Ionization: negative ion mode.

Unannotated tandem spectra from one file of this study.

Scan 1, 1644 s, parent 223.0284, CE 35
# M/Z	abundance
74.991	18
96.960	50
136.991	9
143.050	3
149.009	6
154.898	6
163.007	17
164.002	8
177.040	7
179.107	3
179.144	7
179.910	7
199.850	4
206.997	100
207.997	10
208.037	4
210.883	5
212.878	9
223.028	34

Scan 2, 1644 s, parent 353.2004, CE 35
# M/Z	abundance
122.975	3
183.011	1
273.132	1
284.926	1
284.949	2
293.178	1
308.903	3
311.168	2
353.199	100

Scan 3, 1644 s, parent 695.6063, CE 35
# M/Z	abundance
255.252	11
422.870	3
429.320	3
443.338	4
457.354	100
458.358	18
471.371	12
485.388	24
486.392	5
490.863	5
492.861	5
558.858	22
560.855	8
568.887	3
626.850	13
628.849	6

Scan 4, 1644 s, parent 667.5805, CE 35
# M/Z	abundance
227.226	9
255.260	11
334.946	6
366.977	5
368.975	3
396.931	10
415.313	2
429.294	2
429.328	100
430.332	14
443.345	40
444.349	3
457.362	96
458.365	16
471.380	6
485.396	7
500.945	43
501.950	5
530.938	3
532.918	7
599.378	11
607.403	5

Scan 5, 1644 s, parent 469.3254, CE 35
# M/Z	abundance
316.975	1
332.854	1
332.872	1
333.164	1
339.229	1
384.968	1
400.865	3
400.919	1
400.956	1
469.324	100

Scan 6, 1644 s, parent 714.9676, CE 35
# M/Z	abundance
250.995	8
266.967	6
279.254	2
306.943	2
366.970	3
382.966	29
416.995	19
432.967	6
442.930	10
482.968	2
510.923	8
548.966	100
549.969	6
578.917	25
579.920	2
646.911	9

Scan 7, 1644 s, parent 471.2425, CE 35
# M/Z	abundance
187.007	11
245.190	9
254.994	17
304.228	10
322.886	16
334.770	9
334.821	34
334.841	14
334.860	17
334.896	7
334.936	2
335.823	2
336.832	3
351.163	81
352.166	15
391.285	5
402.759	17
402.825	42
402.848	100
402.882	15
402.924	45
403.013	6
403.165	3
403.192	4
403.826	4
403.851	13
403.927	3
411.184	3
413.199	77
414.204	19
424.828	4
426.208	13
427.209	15
427.235	95
428.236	35
456.216	3

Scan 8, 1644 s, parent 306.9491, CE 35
# M/Z	abundance
96.970	9
102.967	12
117.032	4
125.004	2
170.961	4
199.190	100
200.193	5
238.955	44
279.154	2

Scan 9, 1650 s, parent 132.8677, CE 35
# M/Z	abundance
71.013	14
87.045	34
100.933	6
104.928	16
115.039	9
115.920	100

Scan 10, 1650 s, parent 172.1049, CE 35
# M/Z	abundance
131.020	3
156.008	100
157.016	66

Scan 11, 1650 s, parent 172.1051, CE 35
# M/Z	abundance
155.993	100
156.977	65

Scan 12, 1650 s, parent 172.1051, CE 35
# M/Z	abundance
155.955	100
156.952	66

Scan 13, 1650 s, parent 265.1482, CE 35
# M/Z	abundance
96.939	100

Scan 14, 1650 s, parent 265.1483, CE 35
# M/Z	abundance
96.954	100
196.903	10

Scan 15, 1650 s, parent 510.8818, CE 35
# M/Z	abundance
238.931	14
248.960	2
298.144	3
306.919	21
342.854	2
369.173	3
374.810	4
374.906	100
375.910	4
384.934	6
420.209	13
421.211	3
430.296	12
431.300	4
442.055	16
442.190	4
442.742	3
442.833	9
442.892	44
442.956	6
443.057	4
443.174	20
443.896	3
465.206	7
466.211	2
466.874	4
475.212	5

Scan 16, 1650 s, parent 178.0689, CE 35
# M/Z	abundance
134.075	100
135.078	4

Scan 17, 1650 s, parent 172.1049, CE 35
# M/Z	abundance
156.027	93
157.000	100

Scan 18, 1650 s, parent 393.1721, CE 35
# M/Z	abundance
265.178	3
284.267	6
325.184	100
325.906	3
326.187	15
375.215	3

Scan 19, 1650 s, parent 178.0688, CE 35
# M/Z	abundance
133.978	100

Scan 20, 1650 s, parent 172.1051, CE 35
# M/Z	abundance
155.971	100
156.975	70

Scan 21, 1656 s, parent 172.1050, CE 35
# M/Z	abundance
131.058	5
156.004	100
156.966	68
157.942	3

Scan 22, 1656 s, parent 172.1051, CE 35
# M/Z	abundance
131.083	5
156.019	100
156.973	65

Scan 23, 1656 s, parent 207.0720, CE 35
# M/Z	abundance
101.035	3
105.066	5
139.015	15
156.937	11
161.062	100
162.065	3
163.093	14
164.088	8
172.105	19
178.921	13

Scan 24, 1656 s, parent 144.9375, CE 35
# M/Z	abundance
83.058	6
100.943	100
101.071	3
101.944	6
127.063	4

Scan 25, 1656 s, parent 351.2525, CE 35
# M/Z	abundance
122.984	1
237.134	1
271.251	1
272.153	8
282.869	1
282.982	1
283.289	1
289.892	1
293.205	4
306.934	2
307.904	1
333.073	1
351.252	100

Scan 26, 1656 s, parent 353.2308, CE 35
# M/Z	abundance
122.984	3
183.026	1
216.954	1
273.154	1
284.951	1
284.972	1
293.203	1
308.930	1
311.195	5
312.198	1
335.160	1
353.230	100

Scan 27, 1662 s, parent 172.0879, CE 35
# M/Z	abundance
156.008	100
156.992	76

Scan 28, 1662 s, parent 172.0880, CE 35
# M/Z	abundance
156.014	100
156.990	70

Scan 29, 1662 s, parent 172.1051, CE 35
# M/Z	abundance
128.969	3
156.021	100
157.020	67

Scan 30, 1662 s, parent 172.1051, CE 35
# M/Z	abundance
156.115	100
156.993	68

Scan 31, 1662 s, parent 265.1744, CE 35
# M/Z	abundance
96.894	100
196.875	2

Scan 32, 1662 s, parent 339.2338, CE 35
# M/Z	abundance
182.938	100
182.995	98
184.021	16

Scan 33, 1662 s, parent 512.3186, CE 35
# M/Z	abundance
432.277	100
433.215	24

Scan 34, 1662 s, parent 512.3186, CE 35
# M/Z	abundance
432.249	100
433.240	27

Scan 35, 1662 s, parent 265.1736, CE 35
# M/Z	abundance
96.969	100
196.888	4
265.173	4

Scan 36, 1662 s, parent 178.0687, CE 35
# M/Z	abundance
133.999	100

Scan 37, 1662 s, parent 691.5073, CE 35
# M/Z	abundance
209.102	11
255.260	7
283.146	2
435.243	5
453.255	46
454.259	7
499.413	7
521.396	100
522.400	21
535.414	2
645.593	10
646.595	3

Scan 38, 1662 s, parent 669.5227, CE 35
# M/Z	abundance
243.149	8
255.259	13
261.161	12
396.930	4
413.259	5
431.271	46
432.274	7
499.412	100
500.415	21
532.916	3
534.302	7
651.508	2

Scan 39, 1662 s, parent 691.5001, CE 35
# M/Z	abundance
209.094	11
255.252	8
283.138	2
435.235	5
453.247	47
454.251	11
499.404	7
500.409	2
521.388	100
522.392	21
535.405	3
645.585	19
646.587	7

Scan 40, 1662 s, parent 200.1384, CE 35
# M/Z	abundance
66.041	4
81.053	29
93.054	9
105.055	2
107.071	3
118.077	14
119.073	37
121.041	2
131.074	5
133.090	9
135.105	5
139.126	2
147.107	14
156.071	8
159.108	36
170.088	3
172.104	9
172.902	3
173.125	49
184.105	100
185.113	94
186.117	2
200.138	22
